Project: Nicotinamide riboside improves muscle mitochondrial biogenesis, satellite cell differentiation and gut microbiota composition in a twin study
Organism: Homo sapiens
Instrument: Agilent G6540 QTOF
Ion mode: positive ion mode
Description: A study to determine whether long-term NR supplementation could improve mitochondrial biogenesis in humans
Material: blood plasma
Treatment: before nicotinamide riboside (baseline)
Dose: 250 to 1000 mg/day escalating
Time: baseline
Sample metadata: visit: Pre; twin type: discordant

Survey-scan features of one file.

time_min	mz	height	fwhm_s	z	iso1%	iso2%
0.70	1530.155	1.2e4	2	1	89	-
0.70	775.600	9.9e3	2	-	-	-
0.70	1492.125	9.1e3	3	1	69	30
0.70	1502.135	9.1e3	2	1	74	97
0.70	718.571	7.2e3	3	1	41	97
0.70	1512.109	6.9e3	2	-	-	-
0.70	398.326	4.9e3	4	-	-	-
0.70	125.000	4.8e3	3	-	-	-
0.70	1500.131	3.8e3	2	1	89	-
0.71	732.557	1.6e5	2	1	38	28
0.71	730.542	1.0e5	2	1	43	-
0.71	185.129	3.4e4	2	1	10	-
0.71	195.123	2.4e4	4	1	10	-
0.71	1490.120	1.7e4	2	-	-	-
0.71	400.343	1.3e4	2	1	23	-
0.71	704.526	9.8e3	2	1	49	-
0.71	1489.111	9.1e3	2	-	-	-
0.71	212.149	3.1e3	5	-	-	-
0.71	396.312	2.8e3	2	-	-	-
0.72	370.296	5.2e4	2	1	23	-
0.72	750.545	2.4e4	2	1	43	-
0.72	748.532	1.6e4	2	-	-	-
0.72	372.311	1.3e4	2	-	-	-
0.72	358.296	1.0e4	2	-	-	-
0.72	678.508	9.7e3	2	1	47	-
0.72	707.542	9.6e3	3	1	35	-
0.72	752.555	8.9e3	5	1	45	-
0.72	416.317	8.7e3	2	-	-	-
0.72	122.096	7.8e3	13	-	-	-
0.72	151.096	7.6e3	4	-	-	-
0.72	392.280	4.6e3	2	1	29	-
0.72	394.297	4.4e3	2	-	-	-
0.72	820.607	4.1e3	6	-	-	-
0.72	1509.112	3.6e3	3	1	105	75
0.72	168.123	3.3e3	2	-	-	-
0.73	585.271	3.0e4	2	1	38	9
0.73	368.280	2.0e4	2	1	27	-
0.73	570.310	1.9e4	2	1	32	-
0.73	724.528	1.3e4	2	1	48	-
0.73	114.091	1.1e4	8	1	10	-
0.73	1342.835	7.1e3	2	1	81	60
0.73	722.512	4.1e3	3	-	-	-
0.73	316.212	3.8e3	3	-	-	-
0.74	184.170	2.3e4	2	1	13	-
0.74	414.337	1.0e4	2	1	26	-
0.74	356.280	8.1e3	4	1	24	-
0.74	726.541	5.0e3	2	-	-	-
0.74	206.139	4.9e3	3	-	-	-
0.74	128.107	3.5e3	2	-	-	-
0.74	177.103	3.5e3	9	1	14	-
0.74	142.159	3.0e3	2	-	-	-
0.74	163.086	3.0e3	2	-	-	-
0.74	802.597	2.6e3	4	-	-	-
0.75	344.280	2.9e4	2	1	23	4
0.75	764.526	1.8e4	2	1	46	-
0.75	776.579	1.4e4	2	1	38	-
0.75	366.264	5.7e3	3	-	-	-
0.75	136.112	4.0e3	15	-	-	-
0.76	342.265	3.7e4	3	1	21	-
0.76	774.577	1.4e4	3	-	-	-
0.76	740.525	8.0e3	3	1	41	-
0.76	123.116	3.2e3	2	-	-	-
0.77	193.098	5.9e4	3	1	11	-
0.77	138.128	5.3e3	2	-	-	-
0.77	790.603	3.3e3	5	-	-	-
0.78	330.264	3.1e3	4	-	-	-
0.79	340.251	4.6e3	4	1	14	-
0.79	125.107	2.4e3	18	-	-	-
0.79	468.389	2.4e3	51	-	-	-
0.80	716.527	2.5e3	3	1	57	-
0.80	380.337	2.4e3	42	-	-	-
0.81	338.342	1.2e4	34	-	-	-
0.81	284.295	3.3e3	19	1	24	-
0.82	316.249	1.1e5	4	1	17	2
0.82	153.066	6.4e4	4	1	9	-
0.82	328.249	2.4e4	4	1	23	-
0.82	438.379	4.5e3	155	-	-	-
0.82	228.196	3.5e3	18	-	-	-
0.83	140.143	1.9e4	3	1	10	-
0.83	144.982	8.5e3	18	-	-	-
0.83	146.081	4.4e3	2	-	-	-
0.83	764.529	4.0e3	5	-	-	-
0.84	136.039	4.9e3	2	-	-	-
0.84	338.233	4.4e3	4	1	32	-
0.85	174.149	5.7e4	3	1	9	-
0.85	284.171	1.5e4	2	-	-	-
0.85	267.144	9.4e3	2	1	13	-
0.85	183.113	4.4e3	3	-	-	-
0.86	314.233	4.3e4	4	1	19	-
0.86	190.144	4.7e3	2	-	-	-
0.86	158.154	3.5e3	18	-	-	-
0.86	198.128	3.1e3	34	1	16	-
0.86	172.134	2.7e3	2	-	-	-
0.87	116.071	4.9e3	2	-	-	-
0.87	103.955	3.0e3	18	-	-	-
0.88	601.266	7.0e3	5	1	39	11
0.88	124.112	3.7e3	2	-	-	-
0.88	442.353	3.2e3	4	-	-	-
0.89	184.170	1.1e5	3	1	12	1
0.89	312.217	1.2e4	3	1	23	-
0.89	96.044	4.2e3	2	-	-	-
0.92	811.670	5.8e4	5	1	46	-
0.92	813.683	2.3e4	5	1	43	11
0.92	448.306	1.8e4	3	1	30	7
0.92	156.139	5.9e3	3	-	-	-
0.92	371.327	3.2e3	4	1	29	-
0.92	492.344	2.4e3	3	1	42	-
0.93	785.653	2.3e4	6	1	55	21
0.93	809.653	1.0e4	6	1	57	-
0.93	799.669	5.7e3	6	1	47	19
0.93	807.634	3.3e3	6	-	-	-
0.93	797.653	3.1e3	6	1	69	-
0.93	358.260	2.8e3	4	-	-	-
0.93	663.454	2.7e3	18	1	46	-
0.94	288.218	7.5e4	3	1	16	3
0.94	783.635	6.7e3	5	-	-	-
0.95	310.202	1.0e5	4	1	19	-
0.95	190.144	5.1e3	3	1	15	-
0.95	276.197	2.8e3	6	1	23	-
0.95	414.322	2.7e3	4	1	30	-
0.96	757.623	1.6e4	6	-	-	-
0.96	150.058	1.2e4	2	1	9	-
0.96	759.633	6.5e3	5	-	-	-
0.96	86.060	5.0e3	2	-	-	-
0.96	172.133	2.9e3	3	-	-	-
0.96	350.327	2.8e3	19	-	-	-
0.96	755.606	2.6e3	6	1	63	-
0.97	116.107	3.7e3	2	-	-	-
0.97	922.010	3.6e3	19	-	-	-
0.98	666.333	1.1e4	4	1	33	22
0.98	121.051	7.4e3	17	1	11	-
0.98	202.180	4.3e3	4	-	-	-
0.98	408.368	2.6e3	155	-	-	-
0.99	729.592	6.4e4	5	1	46	-
0.99	339.345	3.2e3	18	-	-	-
0.99	424.363	2.7e3	41	-	-	-
1.00	727.575	1.4e4	5	1	52	-
1.00	388.305	4.7e3	3	1	24	-
1.00	394.353	4.0e3	155	-	-	-
1.00	526.431	3.2e3	38	-	-	-
1.01	343.296	9.1e3	4	1	26	-
1.01	386.290	6.4e3	3	1	24	-
1.01	717.591	6.1e3	6	1	43	11
1.01	725.558	4.9e3	5	1	48	-
1.01	715.575	4.8e3	5	1	47	-
1.02	703.576	2.8e5	5	1	39	8
1.02	184.074	4.2e3	8	-	-	-
1.02	144.138	3.2e3	3	-	-	-
1.04	701.560	1.5e5	6	1	42	-
1.05	286.202	2.5e5	4	1	17	2
1.05	61.039	3.1e4	3	-	-	-
1.05	121.072	5.1e3	3	-	-	-
1.05	1404.125	2.5e3	5	1	80	91
1.07	689.559	2.5e4	5	1	39	10
1.07	687.543	3.1e3	5	1	44	-
1.07	193.098	2.5e3	3	-	-	-
1.09	675.544	7.8e4	5	1	39	10
1.10	673.528	2.6e4	5	1	43	-
1.10	414.300	1.2e4	5	1	27	6
1.10	661.528	3.6e3	5	1	58	12
1.11	360.274	4.7e3	3	1	19	-
1.12	432.311	2.2e4	4	1	22	5
1.12	494.359	7.7e3	4	1	31	9
1.12	433.313	6.6e3	6	1	18	-
1.12	142.122	6.5e3	5	-	-	-
1.12	220.119	4.4e3	3	-	-	-
1.12	488.276	2.8e3	4	1	31	-
1.13	450.322	1.9e4	4	1	27	7
1.13	647.512	1.0e4	4	1	42	8
1.13	472.305	2.8e3	4	1	39	-
1.13	921.617	2.6e3	3	-	-	-
1.14	645.496	2.9e3	5	1	37	-
1.14	120.065	2.4e3	4	-	-	-
1.14	588.364	2.4e3	2	1	35	-
1.15	139.050	7.4e3	3	1	9	-
1.15	284.186	5.7e3	4	1	18	-
1.15	272.186	3.6e3	4	1	14	-
1.16	260.186	1.9e4	3	1	16	-
1.16	144.982	8.0e3	17	-	-	-
1.16	508.376	6.3e3	4	1	30	-
1.17	192.159	1.7e4	3	1	13	-
1.18	146.980	4.3e3	16	-	-	-
1.18	550.386	3.4e3	4	1	43	-
1.19	568.340	2.0e4	4	1	32	-
1.19	506.361	8.0e3	4	1	28	-
1.20	570.355	6.3e3	4	1	34	22
1.21	544.340	6.3e4	4	1	30	-
1.22	546.355	2.6e4	4	1	28	14
1.22	1067.703	3.1e3	3	1	49	-
1.23	524.372	2.4e5	4	1	26	5
1.23	1047.733	4.8e3	3	1	46	15
1.24	522.357	3.3e5	4	1	26	-
1.24	480.346	6.8e4	4	1	25	4
1.24	1045.720	8.6e3	3	1	51	-
1.24	1001.694	2.7e3	3	1	61	-
1.25	542.324	1.3e4	4	1	31	-
1.25	1043.705	7.3e3	4	1	62	-
1.26	592.470	4.8e3	4	1	35	17
1.26	258.170	2.3e3	8	-	-	-
1.27	510.356	1.7e4	4	1	28	-
1.27	1041.687	9.0e3	6	1	46	-
1.27	118.123	3.2e3	3	-	-	-
1.27	103.955	2.7e3	16	-	-	-
1.27	558.296	2.6e3	3	-	-	-
1.28	520.341	4.3e5	4	1	26	-
1.28	508.341	2.4e3	6	-	-	-
1.29	1015.673	3.5e4	3	1	53	-
1.29	552.401	8.3e3	4	1	36	-
1.30	496.341	9.8e5	3	1	26	4
1.30	991.674	5.8e4	3	1	52	14
1.30	332.243	1.8e4	3	1	20	-
1.30	534.296	3.2e3	4	1	31	14
1.31	550.387	2.6e4	4	1	32	-
1.31	518.324	1.7e4	4	1	28	-
1.31	572.369	7.2e3	4	1	32	-
1.31	564.439	4.0e3	4	1	31	-
1.31	478.330	3.9e3	4	1	27	-
1.31	1013.659	2.4e3	3	1	68	-
1.32	568.341	1.7e5	3	1	30	25
1.32	1063.675	1.4e4	3	1	70	-
1.32	1039.674	1.3e4	6	1	64	-
1.32	538.389	6.2e3	4	1	26	10
1.33	494.324	1.9e4	4	1	25	-
1.33	1019.704	1.3e4	3	1	54	16
1.33	1087.674	5.7e3	4	1	64	73
1.33	1111.674	4.3e3	2	1	63	-
1.33	566.323	3.0e3	3	1	25	-
1.34	544.341	3.8e5	4	1	29	29
1.34	548.367	1.5e4	5	1	31	-
1.34	1091.703	6.2e3	4	1	62	-
1.34	536.372	4.2e3	4	1	32	-
1.35	1067.701	2.4e4	5	1	56	-
1.35	482.324	7.0e3	4	1	21	7
1.35	158.104	4.2e3	6	-	-	-
1.35	172.119	2.4e3	4	-	-	-
1.36	114.066	2.0e6	4	1	4	-
1.36	227.125	1.0e6	2	1	9	1
1.36	289.047	1.2e4	4	1	11	55
1.36	86.071	1.0e4	4	-	-	-
1.36	59.060	5.0e3	4	-	-	-
1.37	524.370	1.2e6	4	1	28	5
1.37	506.360	2.7e3	4	-	-	-
1.38	1045.716	9.9e4	4	1	48	-
1.38	1065.684	1.6e4	5	1	53	-
1.38	158.153	4.9e3	4	1	13	-
1.38	672.287	2.4e3	3	1	37	-
1.39	522.354	2.1e6	4	1	27	-
1.39	1043.701	1.3e5	3	1	52	-
1.39	542.323	7.8e4	4	1	30	-
1.39	246.170	1.5e4	5	1	14	-
1.39	504.343	3.1e3	4	1	34	-
1.39	560.309	2.4e3	4	1	32	-
1.40	280.154	1.4e4	3	1	19	-
1.40	1063.669	1.2e4	4	1	55	-
1.41	1041.688	1.6e5	3	1	50	-
1.41	510.356	1.2e5	4	1	27	5
1.41	1029.690	1.5e4	3	1	54	77
1.41	468.307	1.3e4	4	1	19	5
1.41	1061.657	6.4e3	3	1	56	-
1.41	682.326	2.9e3	3	-	-	-
1.42	520.340	3.0e6	3	1	27	-
1.42	1039.675	2.1e5	2	1	54	-
1.42	558.294	3.8e3	4	1	19	-
1.42	502.330	3.7e3	4	1	33	-
1.43	1005.691	9.1e3	3	1	55	20
1.43	1037.655	6.2e3	5	1	60	-
1.43	1535.004	3.7e3	3	1	88	72
1.43	1027.691	3.7e3	5	1	55	-
1.44	1015.675	4.1e5	4	1	58	29
1.44	1511.002	7.1e3	3	1	81	51
1.46	496.341	5.9e6	4	1	25	4
1.46	991.674	7.1e5	3	1	56	16
1.46	508.374	3.7e4	5	1	27	-
1.46	184.073	2.2e4	6	1	7	-
1.46	1487.005	9.5e3	3	1	78	44
1.46	478.329	9.3e3	4	1	39	-
1.46	1003.702	7.6e3	3	1	61	-
1.46	125.000	5.0e3	5	-	-	-
1.46	258.110	2.5e3	5	-	-	-
1.46	166.063	2.4e3	7	-	-	-
1.47	554.393	3.3e3	4	1	26	-
1.48	518.324	9.4e4	4	1	26	-
1.48	1013.657	2.4e4	4	1	51	-
1.48	534.296	6.7e3	5	1	26	15
1.48	163.123	3.6e3	3	1	14	-
1.49	989.658	2.8e4	3	1	52	-
1.50	494.325	2.0e5	4	1	25	-
1.50	977.661	9.7e3	3	1	51	15
1.51	482.325	9.7e4	3	1	25	4
1.51	202.180	1.7e4	3	1	10	-
1.51	509.343	2.4e3	2	-	-	-
1.52	310.312	2.9e3	5	1	25	-
1.53	482.357	7.8e4	3	1	23	5
1.53	132.101	2.6e3	3	-	-	-
1.53	319.166	2.6e3	3	1	22	-
1.54	137.046	7.5e4	3	1	7	-
1.54	250.105	5.0e3	3	-	-	-
1.54	266.139	4.3e3	3	1	13	-
1.54	154.061	2.5e3	3	-	-	-
1.54	286.103	2.4e3	3	1	23	-
1.56	963.642	2.4e3	4	1	67	23
1.57	468.309	1.2e5	3	1	23	5
1.57	247.145	4.1e4	3	1	13	1
1.57	338.342	5.8e3	8	1	28	-
1.57	188.071	3.4e3	4	-	-	-
1.58	244.155	4.6e3	2	1	12	-
1.58	490.291	4.4e3	4	1	22	-
1.63	257.150	4.4e3	4	1	16	-
1.64	151.144	5.9e4	2	1	8	-
1.64	76.076	4.0e4	3	1	3	-
1.64	166.072	7.8e3	4	1	11	-
1.64	258.109	3.3e3	4	-	-	-
1.65	112.050	2.4e3	3	-	-	-
1.68	304.212	2.2e4	4	1	18	4
1.69	143.118	2.7e3	5	-	-	-
1.71	232.155	4.7e4	4	1	13	2
1.71	181.053	3.6e3	4	-	-	-
1.73	526.293	4.2e3	4	1	35	-
1.76	502.292	4.6e3	4	1	30	-
1.78	177.102	2.6e4	4	1	14	-
1.78	160.076	2.6e4	4	1	11	-
1.79	482.323	2.3e3	4	1	19	-
1.80	540.366	3.4e3	4	1	29	11
1.81	480.308	3.5e3	4	1	37	-
1.87	478.293	5.0e3	4	1	29	-
1.88	243.134	4.3e3	5	-	-	-
1.89	271.093	7.7e3	4	1	18	-
1.91	454.291	2.5e3	4	1	26	-
1.92	240.102	7.7e3	4	1	12	-
1.94	284.295	2.8e3	98	-	-	-
1.95	192.105	3.2e3	4	-	-	-
1.95	228.196	2.7e3	104	1	23	-
1.97	526.293	2.8e4	4	1	32	13
1.97	548.275	7.0e3	4	1	36	-
2.02	502.293	2.8e4	4	1	28	-
2.02	524.274	6.5e3	5	1	26	-
2.04	512.335	1.9e4	6	1	28	6
2.06	482.323	1.1e4	4	1	24	-
2.06	504.306	5.5e3	5	1	25	10
2.07	452.395	2.7e3	155	-	-	-
2.09	265.119	1.1e5	4	1	15	2
2.09	287.101	4.0e4	4	1	18	2
2.09	480.309	1.9e4	5	1	25	-
2.09	309.156	1.4e4	4	1	18	-
2.09	551.212	6.6e3	3	1	29	8
2.09	303.075	5.6e3	4	1	14	11
2.09	130.050	4.0e3	5	1	11	-
2.16	478.293	3.1e4	4	1	28	-
2.16	500.275	8.8e3	5	1	27	-
2.17	198.128	2.9e3	100	-	-	-
2.19	144.102	3.3e3	4	-	-	-
2.21	454.293	1.3e4	4	1	25	6
2.22	476.275	5.5e3	5	1	24	-
2.23	130.061	2.7e3	4	-	-	-
2.24	160.134	1.8e5	4	1	8	-
2.25	218.139	4.8e4	4	1	11	2
2.31	146.980	4.8e3	103	-	-	-
2.36	103.955	3.3e3	103	-	-	-
2.39	137.071	2.2e4	4	1	9	-
2.42	310.311	4.1e3	106	-	-	-
2.57	276.182	4.7e3	4	-	-	-
2.67	118.086	4.8e3	107	-	-	-
2.69	121.051	9.1e3	106	-	-	-
2.83	627.536	2.8e3	6	1	46	16
2.93	468.389	2.4e3	101	-	-	-
2.98	144.982	9.2e3	104	-	-	-
3.13	84.911	4.7e3	4	-	-	-
3.22	204.124	9.6e5	5	1	10	1
3.22	145.050	2.7e3	5	-	-	-
3.22	85.029	2.7e3	5	-	-	-
3.28	242.079	3.8e3	4	-	-	-
3.29	542.729	7.1e3	7	-	-	-
3.29	710.651	3.5e3	7	1	11	-
3.29	794.612	3.2e3	7	1	12	76
3.29	880.572	2.6e3	7	1	21	46
3.30	626.690	3.3e3	7	-	-	-
3.30	1048.494	2.9e3	7	-	-	-
3.30	1046.495	2.6e3	7	1	50	-
3.31	1132.456	2.5e3	7	1	29	48
3.32	878.573	3.2e3	7	1	35	-
3.32	544.728	3.1e3	7	1	12	24
3.32	962.534	3.0e3	7	1	36	93
3.33	290.847	1.7e4	7	1	4	31
3.33	206.886	1.5e4	5	-	-	-
3.33	208.884	3.7e3	5	-	-	-
3.34	122.924	4.6e4	5	1	1	16
3.34	458.769	5.4e3	7	1	6	-
3.35	79.990	4.1e4	9	1	4	9
3.41	1008.074	2.5e3	4	-	-	-
3.42	112.896	2.1e4	5	-	-	-
3.42	262.758	3.3e3	5	-	-	-
3.43	336.690	2.8e3	14	-	-	-
3.43	186.828	2.7e3	13	-	-	-
3.43	338.688	2.5e3	15	-	-	-
3.44	260.761	2.8e3	6	-	-	-
3.52	173.092	3.1e3	7	-	-	-
3.53	922.009	2.4e3	12	1	23	-
3.54	338.342	3.5e4	7	1	25	4
3.54	79.990	3.4e3	24	-	-	-
3.56	114.893	9.7e3	10	-	-	-
